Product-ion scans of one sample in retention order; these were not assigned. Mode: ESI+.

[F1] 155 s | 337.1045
119.015 4
149.059 5
170.029 8
184.962 4
202.068 4
259.092 6
262.949 4
266.059 5
296.914 6
297.084 5
301.071 13
312.928 10
335.219 6
337.106 100

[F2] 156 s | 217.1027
105.042 6
121.021 5
121.065 79
122.072 22
131.084 5
132.045 10
134.061 100
135.065 18
138.094 9
170.043 8
179.046 8
184.054 8
193.057 6
217.102 24

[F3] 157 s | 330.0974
119.048 14
147.045 17
167.071 49
175.038 42
176.043 19
189.044 15
207.065 100
219.014 18
237.030 15
298.116 19
309.082 23
311.100 17
328.161 19
330.099 82

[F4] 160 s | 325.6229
97.991 51
131.086 37
187.068 35
237.079 36
245.094 58
257.107 45
260.099 39
264.087 43
271.098 52
273.093 92
282.061 36
282.095 100
297.115 35
303.113 49

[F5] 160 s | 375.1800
185.135 14
191.072 39
229.087 12
234.893 12
237.034 13
298.118 19
303.023 14
313.175 13
315.129 12
316.076 14
328.176 14
331.226 12
354.883 12
375.182 100

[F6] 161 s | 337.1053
97.026 6
105.072 4
163.046 4
227.085 7
234.113 15
239.934 4
245.039 4
252.122 5
272.893 4
287.056 5
294.918 7
304.058 4
320.116 5
337.105 100

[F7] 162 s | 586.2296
119.049 3
147.044 10
174.091 12
175.038 12
207.064 23
208.068 3
218.117 27
219.122 6
380.170 100
381.172 17
382.171 3
530.503 3
583.237 3
586.228 91

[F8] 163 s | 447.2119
121.063 17
134.059 94
135.062 9
143.004 4
152.072 7
152.104 9
260.127 4
296.112 6
337.069 4
403.132 5
411.125 4
440.019 4
445.168 5
447.212 100

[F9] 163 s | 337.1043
116.992 6
129.074 7
170.999 7
207.067 8
231.046 6
232.046 7
241.057 8
251.086 6
286.126 7
294.914 11
312.924 13
315.108 11
319.045 9
337.104 100

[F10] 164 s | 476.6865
130.065 10
170.056 5
259.105 4
366.161 4
381.163 4
402.162 5
436.178 4
437.179 4
444.688 54
445.188 18
445.692 6
467.681 5
469.699 4
476.685 100

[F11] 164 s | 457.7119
159.090 36
175.040 23
176.053 25
226.114 31
227.123 22
266.120 26
270.132 23
305.915 22
315.141 26
373.157 54
380.176 33
408.184 100
408.680 43
457.715 24

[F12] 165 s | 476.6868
130.062 6
211.077 5
237.088 5
247.100 5
296.130 5
380.671 5
390.164 6
402.172 6
409.164 5
436.170 14
444.686 55
445.190 26
469.694 7
476.691 100

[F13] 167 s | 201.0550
129.074 12
138.090 12
139.043 12
140.955 16
146.963 11
156.971 8
158.970 15
160.122 13
175.036 23
176.979 100
177.998 17
178.982 12
192.977 8
194.991 15

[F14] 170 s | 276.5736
143.003 15
147.045 14
161.012 16
175.040 41
185.009 11
203.023 27
207.065 100
208.070 10
221.033 20
222.044 25
231.050 14
245.035 8
256.060 32
265.064 9

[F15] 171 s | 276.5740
124.991 23
161.010 20
175.039 100
185.013 28
195.014 15
198.961 16
203.022 49
207.069 100
221.034 32
222.047 73
231.054 32
234.949 61
256.060 72
265.066 35

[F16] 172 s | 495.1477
175.040 13
229.082 33
247.099 26
279.040 16
296.124 11
305.087 16
375.680 13
381.132 12
384.038 14
409.108 63
444.936 11
474.211 12
483.143 11
495.146 100

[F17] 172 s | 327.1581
175.039 12
183.084 8
229.084 17
239.069 22
241.046 10
253.087 10
259.091 10
271.097 29
285.109 14
286.118 8
297.114 28
298.089 20
316.100 16
327.161 100

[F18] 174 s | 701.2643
176.056 5
207.066 24
229.087 5
245.075 4
333.079 5
333.156 5
366.008 4
522.244 4
525.229 5
537.135 4
555.125 4
698.260 5
699.252 4
701.260 100

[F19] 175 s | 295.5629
124.989 20
140.988 12
158.997 12
175.039 25
187.043 12
189.001 18
189.058 26
203.070 32
223.044 13
227.069 26
245.080 71
253.055 14
284.054 100
293.060 40

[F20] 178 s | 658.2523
147.039 5
148.045 5
188.069 5
207.063 6
218.082 22
219.085 10
240.104 8
242.076 5
245.087 6
272.127 21
273.132 10
290.140 83
291.144 13
658.254 100

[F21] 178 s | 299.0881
85.024 16
93.065 16
146.095 12
175.034 19
184.139 14
208.044 19
215.029 12
219.178 14
225.016 12
242.980 12
281.052 16
286.104 12
297.076 29
299.089 100

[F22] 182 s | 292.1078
91.059 5
157.074 17
172.037 5
173.005 5
175.051 10
177.007 6
195.075 5
221.040 6
245.039 5
249.089 10
251.061 9
251.090 6
269.074 7
292.108 100

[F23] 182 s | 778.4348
153.055 6
183.076 6
195.074 6
213.089 17
298.172 5
415.135 4
418.105 6
450.170 6
528.695 5
577.287 5
774.284 5
775.300 15
776.303 6
778.435 100

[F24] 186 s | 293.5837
98.974 11
105.033 100
139.007 17
158.995 20
175.029 15
177.009 15
189.047 14
193.036 13
217.028 16
224.103 47
225.105 17
243.022 20
251.068 14
283.100 14

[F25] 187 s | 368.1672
99.876 9
121.103 13
207.068 16
248.124 10
291.131 11
325.055 10
350.159 46
350.656 19
351.153 11
358.145 10
359.161 100
359.665 14
366.120 13
368.167 75

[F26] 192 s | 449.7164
127.038 3
159.090 6
176.071 2
198.126 2
226.117 3
230.043 3
245.069 3
273.063 54
274.066 7
288.086 100
289.090 17
336.156 3
400.682 2
449.716 4

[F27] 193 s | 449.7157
85.026 4
105.033 16
130.067 4
145.050 5
159.092 10
230.046 7
240.100 28
241.102 5
273.064 46
274.065 11
288.085 100
289.087 15
368.169 5
448.191 6

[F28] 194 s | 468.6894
123.050 7
130.064 28
163.037 9
232.093 7
262.089 11
274.067 8
294.098 8
346.137 7
381.101 8
454.696 15
455.198 9
460.167 10
461.724 7
468.689 100

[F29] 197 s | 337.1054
143.998 6
176.068 5
198.931 7
229.099 7
229.158 8
261.909 6
277.917 7
290.890 8
296.080 8
301.990 6
314.867 8
323.897 8
324.104 7
337.101 100

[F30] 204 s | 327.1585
94.089 8
143.099 8
155.087 11
235.000 8
239.076 9
242.080 11
253.096 8
267.005 8
270.213 8
271.093 43
285.103 14
297.115 28
312.105 8
327.161 100

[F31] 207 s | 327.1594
132.022 7
203.109 7
226.063 7
228.034 7
239.060 8
241.049 7
242.053 14
245.030 7
271.091 22
280.939 7
285.110 15
297.100 10
298.114 10
327.161 100

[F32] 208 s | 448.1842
120.083 14
127.039 23
145.048 13
149.016 12
169.064 13
179.026 12
199.108 22
204.039 15
242.117 19
267.039 13
281.111 14
288.089 20
412.053 13
448.189 100

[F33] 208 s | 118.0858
117.959 14
118.035 18
118.087 100
118.121 23

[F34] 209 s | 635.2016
85.029 17
175.035 18
350.152 17
350.659 15
359.160 31
368.169 100
368.665 43
369.165 18
389.170 18
485.184 36
555.267 29
589.199 17
608.198 17
635.205 37

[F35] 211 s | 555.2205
93.069 10
146.075 10
177.046 10
231.098 10
325.144 13
328.096 12
363.169 11
429.168 10
429.673 11
433.191 11
441.190 21
511.218 12
553.231 13
555.224 100

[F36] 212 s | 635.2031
194.096 20
207.066 17
253.158 14
262.153 20
294.123 20
355.114 24
368.172 13
397.221 17
443.233 21
471.225 100
472.222 19
485.177 14
633.202 23
635.208 37

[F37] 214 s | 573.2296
137.060 11
152.077 20
177.067 11
332.105 12
338.076 12
349.145 14
376.672 25
451.216 12
459.192 22
556.213 11
570.196 68
570.524 12
571.193 15
573.231 100

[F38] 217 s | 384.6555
105.031 13
107.049 4
190.068 8
201.061 6
227.032 5
261.082 6
307.090 6
313.100 4
326.101 6
353.142 5
363.141 17
368.872 5
375.660 13
384.654 100

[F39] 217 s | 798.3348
207.067 6
354.662 5
355.156 7
376.668 29
377.669 7
680.261 5
680.312 7
708.305 100
709.303 21
710.309 5
736.366 8
794.393 11
795.273 6
795.372 8

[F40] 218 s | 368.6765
81.069 21
85.025 28
160.073 21
166.065 20
185.141 17
195.981 22
264.146 24
342.174 20
347.667 20
359.093 25
359.162 38
360.669 22
367.151 38
368.678 100

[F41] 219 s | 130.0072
78.995 34
88.954 26
97.006 22
102.011 27
130.008 100

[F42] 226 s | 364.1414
98.974 38
229.094 84
238.103 41
241.100 33
250.103 71
259.107 75
263.098 37
271.112 42
272.099 100
280.116 48
293.104 35
301.135 39
302.107 32
341.127 44

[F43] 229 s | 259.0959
174.054 11
183.066 20
184.075 37
189.056 5
197.083 6
205.051 12
210.091 6
226.122 73
227.068 10
227.128 7
229.049 24
234.948 6
243.053 10
259.096 100

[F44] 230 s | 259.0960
174.056 14
183.069 10
184.075 20
203.069 15
205.049 9
210.093 8
215.057 12
217.051 10
226.120 41
227.067 13
229.051 27
243.053 12
245.081 28
259.095 100

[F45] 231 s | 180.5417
95.972 9
115.056 11
133.043 9
149.030 11
155.050 10
158.025 11
160.026 10
161.042 9
162.941 12
163.121 10
168.007 22
169.032 100
176.981 20
178.040 44

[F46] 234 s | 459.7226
185.101 4
231.174 3
243.126 4
251.073 3
273.062 4
285.785 5
331.656 3
360.679 4
389.189 4
407.201 4
424.134 4
445.734 9
450.685 4
459.724 100

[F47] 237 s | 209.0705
84.960 33
125.986 66
143.997 100
147.051 49
153.067 49
162.008 60
175.040 85
185.050 34
186.059 67
189.049 44
197.056 37
201.059 32
202.983 33
207.079 29

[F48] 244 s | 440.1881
133.062 13
210.164 15
230.069 10
246.113 10
276.134 10
320.156 10
327.881 13
328.152 18
359.160 13
373.986 14
389.481 12
393.857 11
398.116 13
440.186 100

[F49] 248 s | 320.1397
157.100 23
162.053 21
173.069 20
217.068 16
232.100 21
263.115 45
267.913 16
280.070 25
284.058 16
285.056 29
300.092 24
303.076 16
318.098 42
320.142 100

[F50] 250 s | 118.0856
80.892 5
96.995 11
118.084 100

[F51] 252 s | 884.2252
273.064 10
288.086 42
289.089 9
310.012 3
310.068 100
311.070 18
312.075 3
362.054 5
380.063 3
597.144 7
598.144 4
613.110 10
614.105 4
631.124 3

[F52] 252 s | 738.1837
195.099 5
273.064 26
288.087 100
289.098 17
344.043 5
362.063 9
365.044 5
380.068 11
613.111 23
613.962 5
614.117 9
631.119 13
734.324 10
735.309 5

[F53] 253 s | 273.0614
113.062 9
144.082 8
147.115 9
182.999 10
203.933 8
216.070 15
229.073 9
229.094 13
234.950 32
241.937 10
244.042 8
247.085 9
251.901 8
273.062 100

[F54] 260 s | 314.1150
90.976 21
100.873 30
149.057 100
217.099 21
270.915 26
273.084 28
282.104 33
289.073 62
291.098 38
294.099 27
299.064 23
303.108 23
311.065 21
312.137 30

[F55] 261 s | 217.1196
83.086 8
143.081 8
154.071 12
157.061 8
162.012 12
174.971 8
184.050 17
186.059 8
193.055 12
198.041 9
200.925 9
202.935 11
204.056 11
217.122 100

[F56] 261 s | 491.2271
161.060 33
199.112 40
244.058 86
272.056 89
273.062 100
274.064 32
349.180 28
369.205 52
385.198 39
411.219 35
455.210 35
470.153 31
473.222 32
491.231 99

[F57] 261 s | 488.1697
161.062 12
169.103 14
183.077 8
199.109 17
229.092 10
244.059 43
272.056 100
273.061 35
385.182 8
395.184 9
429.226 11
455.206 11
464.874 12
470.155 31

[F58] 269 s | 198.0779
95.091 16
118.066 13
127.974 13
132.077 14
147.015 12
160.113 65
165.979 11
173.063 12
174.972 52
187.034 12
189.072 48
192.141 72
192.982 21
198.082 100

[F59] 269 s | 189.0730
74.971 18
88.991 25
113.963 13
130.067 14
140.043 13
144.083 13
148.105 25
152.053 15
155.061 16
160.079 12
160.114 91
162.128 38
178.851 19
187.073 100

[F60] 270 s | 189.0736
84.043 37
104.926 45
143.038 40
149.011 29
157.040 42
160.074 40
160.112 77
161.070 45
166.982 49
178.074 42
180.067 45
186.792 55
187.071 31
189.073 100

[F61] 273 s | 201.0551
109.099 18
128.062 21
143.087 22
159.970 34
160.027 28
168.160 20
169.033 66
176.988 22
178.038 100
178.932 19
187.044 20
189.053 29
198.077 31
199.053 19

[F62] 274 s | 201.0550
81.999 10
114.970 19
128.063 11
141.039 22
151.052 11
160.027 14
160.126 11
169.033 100
170.002 10
176.971 24
178.038 93
187.043 31
194.990 15
201.057 11

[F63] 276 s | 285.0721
108.973 10
173.132 11
196.070 12
229.050 15
244.044 11
245.079 31
260.102 13
265.062 14
273.015 14
273.063 100
273.792 13
274.064 19
281.969 14
282.096 32

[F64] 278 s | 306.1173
204.073 22
208.094 18
217.077 20
229.096 37
234.088 19
245.080 36
252.099 64
265.089 34
267.060 33
283.103 100
285.074 19
291.070 19
295.109 51
304.150 18

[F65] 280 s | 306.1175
134.059 100
192.058 13
193.074 13
197.093 15
208.093 13
233.052 15
238.102 13
252.109 16
259.095 40
265.087 15
266.076 13
267.061 42
282.072 19
285.070 50

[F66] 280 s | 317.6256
95.007 22
97.991 51
149.061 23
155.052 20
216.098 28
217.098 33
229.103 32
234.091 65
238.106 45
239.092 21
243.093 29
252.104 54
283.101 100
295.113 35

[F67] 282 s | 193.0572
109.957 11
115.050 11
127.026 9
130.018 12
135.040 11
145.063 14
147.040 9
152.030 22
157.024 11
161.036 55
170.041 100
179.045 84
182.137 10
193.058 17

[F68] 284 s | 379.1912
95.009 10
149.127 1
159.008 100
160.008 2
161.003 3
175.037 1
243.181 2
266.068 5
270.211 1
275.071 2
313.150 1
371.105 1
379.190 22

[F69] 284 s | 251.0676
134.941 6
145.067 5
170.958 7
193.106 5
200.029 10
206.965 6
224.989 9
229.088 17
233.154 5
234.951 11
238.010 8
251.071 100

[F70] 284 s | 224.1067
77.038 15
105.032 90
106.037 6
145.073 7
149.130 8
155.975 5
170.044 6
176.983 5
184.204 7
184.971 5
194.987 13
200.002 7
205.198 23
224.108 100

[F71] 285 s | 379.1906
95.010 20
101.070 4
158.982 13
159.006 100
163.001 4
240.017 4
256.061 5
267.843 5
269.109 4
310.105 5
346.906 4
354.080 4
358.017 6
379.194 30

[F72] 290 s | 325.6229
95.011 56
121.064 33
160.111 35
192.133 33
212.070 27
268.090 42
271.093 31
273.085 42
280.151 100
282.088 85
285.112 81
293.084 64
294.106 51
297.111 28

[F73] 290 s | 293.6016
159.073 14
166.075 15
175.039 100
211.156 12
215.073 24
221.089 12
228.088 11
238.086 11
252.070 15
253.087 21
257.057 12
281.820 13
282.089 66
284.838 12

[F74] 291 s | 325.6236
97.029 19
128.957 18
183.084 24
187.139 18
228.074 17
259.100 24
271.095 29
278.129 23
280.156 34
282.092 100
285.115 45
287.083 21
294.108 18
302.093 34

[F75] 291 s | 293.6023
159.016 11
170.830 13
177.014 11
177.092 10
189.110 9
201.056 14
208.134 18
233.011 10
251.069 24
273.030 9
273.793 10
276.071 11
282.094 100
291.103 15

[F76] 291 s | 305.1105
134.059 26
161.150 19
171.126 21
189.055 20
247.067 16
259.103 20
266.114 42
282.094 100
283.096 20
288.076 45
292.124 22
294.102 40
303.103 65
303.142 24

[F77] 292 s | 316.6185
95.011 13
105.034 14
141.080 13
149.058 36
173.090 12
190.046 12
259.104 15
273.091 21
281.933 11
282.052 16
282.091 100
288.055 22
292.114 15
294.103 43

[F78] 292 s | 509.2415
173.095 13
262.095 9
265.083 11
266.115 100
267.120 23
281.078 19
376.815 9
399.308 10
422.084 10
425.701 10
458.097 9
466.147 9
471.198 19
472.919 9

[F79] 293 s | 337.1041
81.035 6
188.082 7
192.069 6
230.935 7
271.919 6
273.098 5
282.092 24
283.105 6
291.093 11
293.086 6
294.106 9
323.057 6
330.930 6
337.104 100

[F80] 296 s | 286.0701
135.045 6
215.059 12
216.067 6
228.062 8
229.084 5
230.048 11
237.076 8
243.045 8
258.082 7
262.944 6
268.897 5
273.063 29
277.109 7
286.070 100

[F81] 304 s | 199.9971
139.050 17
157.068 36
158.005 17
158.969 18
168.039 16
168.972 23
175.976 16
176.014 32
176.979 100
184.086 19
185.043 32
187.072 21
190.120 16
192.989 24

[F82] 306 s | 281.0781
77.032 12
91.052 12
160.110 31
192.142 60
220.129 54
221.133 17
235.160 17
248.122 40
251.139 12
257.003 12
262.919 12
270.088 12
279.062 18
281.081 100

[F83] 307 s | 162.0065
95.083 62
105.068 96
107.058 54
107.085 41
110.033 48
117.067 43
119.090 59
121.064 36
129.060 100
131.059 57
133.097 84
138.027 70
140.138 50
152.078 59

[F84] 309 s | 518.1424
203.059 4
205.043 5
258.036 4
259.044 10
273.065 20
274.071 100
275.072 20
358.165 4
398.721 4
469.757 4
515.172 4
515.233 5
516.232 7
518.149 20

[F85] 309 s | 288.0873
205.059 7
215.147 9
216.050 7
220.005 9
221.966 9
230.049 10
240.925 7
258.893 8
266.075 13
272.058 7
273.061 44
274.068 20
286.156 7
288.089 100

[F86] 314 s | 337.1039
175.116 10
220.093 5
233.010 5
234.083 5
244.104 5
275.012 6
276.906 5
290.883 5
307.148 6
327.125 5
330.937 7
335.062 11
335.123 34
337.106 100

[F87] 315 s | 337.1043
134.995 14
145.068 9
158.012 9
167.107 9
238.139 9
273.109 14
294.925 9
308.910 12
312.928 15
324.098 9
324.375 11
335.127 26
335.182 9
337.103 100

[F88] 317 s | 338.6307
98.974 31
116.987 37
134.998 27
140.000 16
158.012 26
176.026 24
195.083 17
225.088 17
234.090 34
243.090 25
252.102 17
265.091 16
273.106 37
337.107 100

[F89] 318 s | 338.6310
98.975 57
116.984 27
134.996 24
135.079 16
158.011 28
220.089 18
229.096 17
234.093 39
243.097 35
252.102 17
259.104 15
264.103 19
265.093 18
337.103 100

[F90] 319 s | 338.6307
95.045 14
98.974 46
134.996 20
158.012 38
167.063 12
189.067 12
193.105 14
224.103 12
234.080 20
287.092 12
295.101 21
308.907 15
333.115 12
337.107 100

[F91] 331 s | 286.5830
128.063 4
170.041 11
175.036 7
211.074 7
225.045 4
229.085 35
230.054 5
230.081 5
257.061 11
266.071 59
273.068 8
275.076 100
276.070 4
285.041 11

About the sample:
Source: Citrus sinensis
Instrument: maXis 4G
Preparation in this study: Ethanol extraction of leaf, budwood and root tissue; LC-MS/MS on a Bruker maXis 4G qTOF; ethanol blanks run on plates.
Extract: ethanol
Setting: orchard grove
Material: Roots
Strain: Ruby Red scion
Disease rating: 2.5
Genotype: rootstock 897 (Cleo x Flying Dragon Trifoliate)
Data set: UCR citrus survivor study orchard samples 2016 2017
